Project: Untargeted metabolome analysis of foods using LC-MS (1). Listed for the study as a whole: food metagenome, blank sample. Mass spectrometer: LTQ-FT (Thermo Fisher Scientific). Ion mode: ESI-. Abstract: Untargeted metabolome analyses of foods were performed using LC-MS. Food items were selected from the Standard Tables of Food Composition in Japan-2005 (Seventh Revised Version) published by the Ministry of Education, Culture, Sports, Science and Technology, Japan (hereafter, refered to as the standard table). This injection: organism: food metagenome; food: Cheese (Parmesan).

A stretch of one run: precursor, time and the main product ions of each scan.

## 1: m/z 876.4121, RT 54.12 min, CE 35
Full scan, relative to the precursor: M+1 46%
317.116 : 6, 632.405 : 22, 633.430 : 13, 747.429 : 100, 748.424 : 92, 833.546 : 6, 858.380 : 29, 859.482 : 18

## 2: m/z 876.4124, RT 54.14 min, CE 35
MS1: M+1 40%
317.104 : 5, 632.441 : 21, 747.417 : 100, 858.505 : 20

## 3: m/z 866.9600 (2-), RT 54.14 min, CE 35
823.336 : 100, 844.979 : 57, 845.583 : 70

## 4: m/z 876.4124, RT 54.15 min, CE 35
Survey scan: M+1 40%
632.355 : 24, 633.567 : 7, 747.418 : 100, 748.457 : 77, 815.690 : 6, 858.443 : 22, 859.512 : 16

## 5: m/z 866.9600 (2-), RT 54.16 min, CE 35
539.440 : 5, 805.898 : 4, 823.688 : 99, 844.212 : 18, 845.461 : 100, 846.222 : 38, 850.234 : 12, 1178.697 : 7

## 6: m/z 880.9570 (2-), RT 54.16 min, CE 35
722.289 : 4, 763.953 : 4, 828.324 : 100, 829.128 : 18, 850.241 : 12, 859.446 : 6

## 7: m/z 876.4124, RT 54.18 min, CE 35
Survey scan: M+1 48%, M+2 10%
415.402 : 7, 488.266 : 5, 632.570 : 5, 633.528 : 15, 747.458 : 46, 748.433 : 100, 815.308 : 7, 833.611 : 8, 858.330 : 5, 859.494 : 28

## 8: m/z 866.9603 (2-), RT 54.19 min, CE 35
539.451 : 6, 805.940 : 10, 806.560 : 5, 823.632 : 79, 844.116 : 23, 845.635 : 100, 850.062 : 13, 1178.684 : 5

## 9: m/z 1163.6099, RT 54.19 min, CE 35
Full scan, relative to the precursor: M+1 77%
374.236 : 7, 733.374 : 22, 787.401 : 19, 788.518 : 5, 954.498 : 8, 998.089 : 5, 998.718 : 16, 1145.646 : 100

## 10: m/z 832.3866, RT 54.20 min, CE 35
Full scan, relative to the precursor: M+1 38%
487.399 : 4, 560.499 : 5, 588.478 : 9, 703.406 : 100, 814.521 : 30

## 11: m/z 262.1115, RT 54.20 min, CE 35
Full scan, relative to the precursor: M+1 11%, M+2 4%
84.945 : 7, 113.979 : 11, 130.018 : 95, 130.978 : 36, 142.174 : 7, 143.053 : 7, 148.132 : 12, 149.028 : 6, 170.103 : 100, 171.144 : 89, 172.109 : 7, 183.047 : 10, 214.106 : 48, 215.138 : 63, 217.015 : 9, 218.086 : 61, 219.048 : 85, 244.127 : 9, 245.123 : 15

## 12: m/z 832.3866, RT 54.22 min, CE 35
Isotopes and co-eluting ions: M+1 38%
588.444 : 10, 703.389 : 100, 788.428 : 5, 814.291 : 30

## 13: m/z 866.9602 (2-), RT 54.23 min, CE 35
539.361 : 6, 805.945 : 9, 806.662 : 4, 823.714 : 90, 844.280 : 22, 845.675 : 100, 849.970 : 11, 1178.504 : 6, 1275.535 : 4

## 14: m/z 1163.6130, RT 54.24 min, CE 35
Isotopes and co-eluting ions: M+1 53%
374.299 : 13, 673.531 : 5, 733.484 : 17, 787.417 : 26, 804.439 : 6, 881.637 : 6, 954.640 : 8, 998.579 : 23, 1101.754 : 12, 1140.991 : 8, 1145.625 : 100

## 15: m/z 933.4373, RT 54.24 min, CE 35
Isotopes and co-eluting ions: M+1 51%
358.188 : 8, 473.415 : 11, 573.447 : 18, 574.275 : 6, 685.298 : 5, 714.579 : 6, 740.459 : 22, 784.359 : 41, 871.394 : 5, 889.590 : 15, 915.546 : 100

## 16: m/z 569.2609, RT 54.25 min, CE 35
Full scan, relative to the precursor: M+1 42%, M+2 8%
217.177 : 18, 218.230 : 6, 235.178 : 85, 258.182 : 9, 275.236 : 7, 292.351 : 11, 293.314 : 4, 350.237 : 11, 353.211 : 12, 398.305 : 37, 399.371 : 8, 419.374 : 6, 436.172 : 11, 463.227 : 7, 480.303 : 7, 494.236 : 5, 497.273 : 12, 508.392 : 100, 509.404 : 39, 524.684 : 17, 525.578 : 5, 551.264 : 10

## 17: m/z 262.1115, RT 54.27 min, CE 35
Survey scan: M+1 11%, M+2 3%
130.009 : 100, 131.045 : 25, 140.039 : 4, 142.009 : 9, 143.027 : 5, 170.070 : 83, 171.111 : 37, 200.081 : 5, 214.136 : 27, 215.123 : 15, 218.162 : 55, 219.173 : 33, 244.050 : 7, 245.128 : 6

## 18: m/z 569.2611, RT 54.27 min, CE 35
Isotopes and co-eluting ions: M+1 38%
217.022 : 7, 235.218 : 66, 258.128 : 5, 292.257 : 20, 306.248 : 4, 327.136 : 4, 350.383 : 19, 398.215 : 19, 399.321 : 9, 436.493 : 9, 453.475 : 5, 480.368 : 5, 497.533 : 5, 507.883 : 13, 508.511 : 100, 509.497 : 27, 525.410 : 14, 551.425 : 13

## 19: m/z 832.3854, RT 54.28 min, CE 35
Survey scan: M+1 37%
273.050 : 5, 487.302 : 4, 544.274 : 4, 558.324 : 4, 588.381 : 14, 703.464 : 100, 814.330 : 29

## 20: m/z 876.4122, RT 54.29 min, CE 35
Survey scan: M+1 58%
317.142 : 4, 416.445 : 4, 632.244 : 8, 633.305 : 14, 634.599 : 7, 747.604 : 23, 748.454 : 100, 749.440 : 65, 815.745 : 5, 833.542 : 6, 859.413 : 35, 860.347 : 19

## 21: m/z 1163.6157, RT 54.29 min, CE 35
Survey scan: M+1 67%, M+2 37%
733.612 : 16, 787.596 : 14, 916.390 : 6, 954.346 : 7, 998.635 : 16, 1101.243 : 6, 1101.893 : 5, 1119.205 : 6, 1141.190 : 30, 1145.701 : 100

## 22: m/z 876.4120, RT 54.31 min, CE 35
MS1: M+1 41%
317.100 : 6, 632.282 : 5, 633.412 : 17, 747.608 : 28, 748.480 : 100, 749.516 : 30, 833.594 : 5, 859.390 : 30, 860.330 : 9

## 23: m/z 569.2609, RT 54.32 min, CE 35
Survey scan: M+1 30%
217.181 : 10, 235.177 : 85, 248.225 : 5, 257.959 : 5, 275.081 : 6, 292.170 : 5, 306.019 : 7, 350.269 : 15, 353.189 : 6, 398.288 : 23, 399.308 : 6, 436.250 : 8, 453.449 : 6, 480.271 : 7, 507.789 : 9, 508.465 : 100, 509.510 : 26, 525.456 : 18, 551.264 : 8

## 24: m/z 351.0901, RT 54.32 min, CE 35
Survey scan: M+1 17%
271.177 : 100, 307.072 : 4

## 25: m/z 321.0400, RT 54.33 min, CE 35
120.987 : 9, 201.022 : 6, 241.143 : 100

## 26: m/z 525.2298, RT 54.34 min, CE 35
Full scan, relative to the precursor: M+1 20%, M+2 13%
262.131 : 100, 437.429 : 4

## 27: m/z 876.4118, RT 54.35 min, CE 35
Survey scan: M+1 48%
632.333 : 5, 633.431 : 19, 747.612 : 20, 748.483 : 100, 749.449 : 27, 833.568 : 4, 859.425 : 32, 860.485 : 11

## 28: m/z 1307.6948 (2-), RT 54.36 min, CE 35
792.483 : 28, 1119.957 : 13, 1120.955 : 24, 1129.635 : 100, 1130.244 : 47, 1193.952 : 22, 1194.654 : 13, 1202.835 : 62, 1225.654 : 27, 1263.636 : 62, 1285.473 : 40, 1286.578 : 16, 1287.306 : 13, 1289.990 : 36, 1290.778 : 19, 1579.798 : 17, 1659.848 : 14, 1676.784 : 25, 1677.915 : 12, 1804.841 : 64, 1805.939 : 36, 1822.883 : 16

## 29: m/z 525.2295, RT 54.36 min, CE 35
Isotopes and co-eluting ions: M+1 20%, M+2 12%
262.139 : 100, 437.394 : 10

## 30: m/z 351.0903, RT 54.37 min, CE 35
271.173 : 100, 272.262 : 5

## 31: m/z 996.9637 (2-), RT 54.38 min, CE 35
768.564 : 8, 840.756 : 10, 867.161 : 23, 876.159 : 100, 896.977 : 5, 924.022 : 14, 932.894 : 12, 965.957 : 4, 966.725 : 7, 978.698 : 7, 979.384 : 46, 980.212 : 22, 982.488 : 6, 988.020 : 26, 988.653 : 11, 1093.521 : 8, 1823.922 : 7, 1824.798 : 6

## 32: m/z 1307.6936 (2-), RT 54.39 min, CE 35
792.447 : 28, 938.566 : 7, 1111.336 : 9, 1120.960 : 19, 1129.786 : 100, 1194.055 : 30, 1202.903 : 46, 1225.176 : 9, 1263.641 : 19, 1278.167 : 11, 1285.654 : 14, 1287.056 : 17, 1290.213 : 26, 1290.880 : 7, 1579.773 : 7, 1659.880 : 15, 1676.749 : 18, 1677.924 : 8, 1786.818 : 7, 1804.838 : 48, 1805.834 : 22, 1822.930 : 13

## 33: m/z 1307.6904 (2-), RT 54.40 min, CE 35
792.481 : 24, 938.568 : 8, 1120.802 : 18, 1121.644 : 9, 1129.911 : 100, 1130.723 : 12, 1194.408 : 17, 1202.985 : 37, 1203.772 : 10, 1225.186 : 8, 1263.730 : 20, 1285.859 : 28, 1287.002 : 13, 1290.068 : 16, 1290.850 : 16, 1659.887 : 11, 1660.888 : 7, 1676.786 : 12, 1677.855 : 11, 1804.762 : 33, 1805.918 : 30, 1806.932 : 8

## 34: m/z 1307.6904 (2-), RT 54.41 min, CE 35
792.446 : 31, 901.997 : 11, 1108.648 : 9, 1111.471 : 12, 1119.857 : 12, 1120.878 : 15, 1129.661 : 100, 1193.982 : 28, 1202.677 : 68, 1225.215 : 13, 1262.697 : 37, 1263.699 : 24, 1285.071 : 28, 1286.542 : 17, 1289.238 : 13, 1290.037 : 26, 1659.957 : 17, 1676.877 : 27, 1786.908 : 11, 1804.869 : 63, 1822.817 : 12, 1973.847 : 9

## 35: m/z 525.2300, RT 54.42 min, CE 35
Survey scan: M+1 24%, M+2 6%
262.202 : 100, 437.362 : 5

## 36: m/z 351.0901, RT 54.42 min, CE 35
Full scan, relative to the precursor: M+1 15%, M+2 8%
271.169 : 100

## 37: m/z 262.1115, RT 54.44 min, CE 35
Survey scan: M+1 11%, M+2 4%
130.075 : 100, 142.054 : 7, 170.044 : 76, 214.144 : 14, 218.150 : 55, 244.218 : 8

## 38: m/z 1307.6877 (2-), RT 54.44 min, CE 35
792.463 : 20, 938.505 : 9, 1120.408 : 12, 1121.312 : 19, 1129.850 : 100, 1138.892 : 7, 1194.424 : 18, 1202.927 : 36, 1225.325 : 7, 1263.618 : 11, 1285.453 : 12, 1287.047 : 15, 1289.975 : 16, 1290.685 : 12, 1579.776 : 9, 1659.727 : 12, 1660.856 : 6, 1676.811 : 14, 1677.974 : 11, 1804.804 : 41, 1805.847 : 18, 1822.777 : 7

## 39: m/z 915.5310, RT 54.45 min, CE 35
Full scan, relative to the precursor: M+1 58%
300.289 : 5, 344.265 : 4, 471.422 : 7, 492.456 : 6, 538.542 : 5, 557.445 : 14, 558.427 : 5, 570.472 : 4, 654.438 : 5, 669.481 : 15, 740.587 : 19, 766.523 : 100, 768.405 : 6, 784.481 : 83, 871.518 : 5

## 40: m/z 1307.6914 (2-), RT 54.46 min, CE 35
792.466 : 29, 938.570 : 10, 1111.687 : 9, 1120.958 : 16, 1121.607 : 9, 1129.909 : 100, 1130.713 : 12, 1194.360 : 19, 1202.985 : 43, 1203.704 : 9, 1263.835 : 18, 1285.590 : 18, 1286.403 : 16, 1287.228 : 12, 1290.042 : 21, 1290.843 : 14, 1579.830 : 9, 1676.854 : 13, 1677.851 : 12, 1804.828 : 36, 1805.871 : 35, 1806.847 : 11

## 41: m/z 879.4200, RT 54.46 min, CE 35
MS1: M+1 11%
633.430 : 9, 634.435 : 15, 747.472 : 7, 748.477 : 25, 749.440 : 100, 750.442 : 21, 816.454 : 5, 834.485 : 5, 860.380 : 37, 861.547 : 8

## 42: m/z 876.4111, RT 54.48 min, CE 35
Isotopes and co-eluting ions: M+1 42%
632.437 : 21, 747.491 : 100, 832.601 : 6, 858.474 : 26

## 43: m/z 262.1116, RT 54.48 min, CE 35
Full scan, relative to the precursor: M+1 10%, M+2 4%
130.048 : 100, 141.991 : 6, 170.042 : 69, 200.032 : 5, 214.097 : 12, 218.168 : 56, 244.188 : 8

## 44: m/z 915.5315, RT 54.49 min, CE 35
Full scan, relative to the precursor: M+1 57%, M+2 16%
300.324 : 10, 471.251 : 10, 492.447 : 9, 557.431 : 18, 570.563 : 5, 669.556 : 14, 740.532 : 18, 766.497 : 100, 768.485 : 5, 784.481 : 88

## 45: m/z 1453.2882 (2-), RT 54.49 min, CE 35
1435.993 : 100

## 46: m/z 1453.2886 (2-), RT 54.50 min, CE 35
1436.200 : 100

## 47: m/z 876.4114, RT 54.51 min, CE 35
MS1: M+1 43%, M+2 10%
632.391 : 23, 747.419 : 100, 832.456 : 7, 858.391 : 26

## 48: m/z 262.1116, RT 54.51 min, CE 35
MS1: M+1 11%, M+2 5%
130.000 : 100, 142.032 : 8, 170.102 : 81, 200.106 : 4, 214.085 : 13, 218.096 : 60, 244.062 : 11

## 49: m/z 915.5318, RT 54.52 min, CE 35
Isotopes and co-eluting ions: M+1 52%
300.269 : 5, 308.160 : 4, 471.384 : 7, 492.517 : 8, 557.466 : 12, 570.442 : 4, 669.533 : 13, 740.537 : 17, 766.470 : 100, 768.501 : 4, 784.484 : 73

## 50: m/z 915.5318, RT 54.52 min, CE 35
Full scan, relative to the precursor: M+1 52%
300.241 : 7, 344.103 : 5, 471.409 : 10, 492.404 : 8, 538.486 : 5, 557.474 : 13, 558.405 : 7, 570.475 : 5, 654.576 : 5, 669.479 : 14, 670.576 : 7, 740.547 : 19, 741.637 : 11, 766.497 : 100, 767.542 : 48, 768.571 : 5, 784.471 : 85, 785.523 : 42

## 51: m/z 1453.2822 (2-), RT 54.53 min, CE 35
1435.984 : 100

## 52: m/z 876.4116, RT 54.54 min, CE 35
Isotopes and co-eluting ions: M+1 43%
632.375 : 20, 747.435 : 100, 814.582 : 4, 832.572 : 6, 858.420 : 26

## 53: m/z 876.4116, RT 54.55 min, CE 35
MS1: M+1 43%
632.343 : 19, 633.439 : 7, 747.476 : 100, 748.527 : 40, 832.476 : 4, 858.368 : 28, 859.493 : 11

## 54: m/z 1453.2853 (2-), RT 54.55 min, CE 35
1435.957 : 100

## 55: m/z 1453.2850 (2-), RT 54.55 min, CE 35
1435.527 : 5, 1436.150 : 100, 1436.794 : 16

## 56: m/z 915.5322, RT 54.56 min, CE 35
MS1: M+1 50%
300.311 : 7, 471.378 : 11, 492.517 : 10, 538.461 : 5, 539.504 : 4, 540.461 : 4, 557.436 : 16, 558.505 : 10, 570.522 : 5, 669.574 : 15, 670.560 : 6, 740.544 : 19, 741.592 : 14, 766.553 : 100, 767.540 : 55, 768.474 : 5, 784.474 : 91, 785.543 : 46

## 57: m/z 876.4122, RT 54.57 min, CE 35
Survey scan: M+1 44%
317.154 : 5, 632.408 : 20, 633.391 : 8, 747.428 : 100, 748.419 : 40, 858.354 : 30, 859.425 : 12

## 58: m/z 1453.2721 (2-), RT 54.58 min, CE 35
1435.573 : 8, 1436.243 : 100

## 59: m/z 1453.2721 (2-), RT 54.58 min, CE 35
1435.710 : 100

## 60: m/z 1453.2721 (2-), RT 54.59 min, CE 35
1436.518 : 100

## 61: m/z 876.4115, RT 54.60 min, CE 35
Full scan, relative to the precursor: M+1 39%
317.220 : 5, 632.380 : 19, 633.499 : 8, 747.473 : 100, 748.421 : 42, 832.437 : 4, 858.416 : 32, 859.422 : 14

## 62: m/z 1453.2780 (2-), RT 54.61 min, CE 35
1436.306 : 100

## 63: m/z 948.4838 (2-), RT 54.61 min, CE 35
339.339 : 7, 677.757 : 7, 686.604 : 34, 693.632 : 8, 773.494 : 10, 790.472 : 28, 808.048 : 12, 863.492 : 22, 918.492 : 100, 919.601 : 32, 927.526 : 21, 928.231 : 8, 930.994 : 18, 931.689 : 8, 936.600 : 13, 960.474 : 25, 961.488 : 8, 1088.538 : 8, 1106.465 : 16, 1203.573 : 6, 1373.647 : 20, 1374.757 : 8
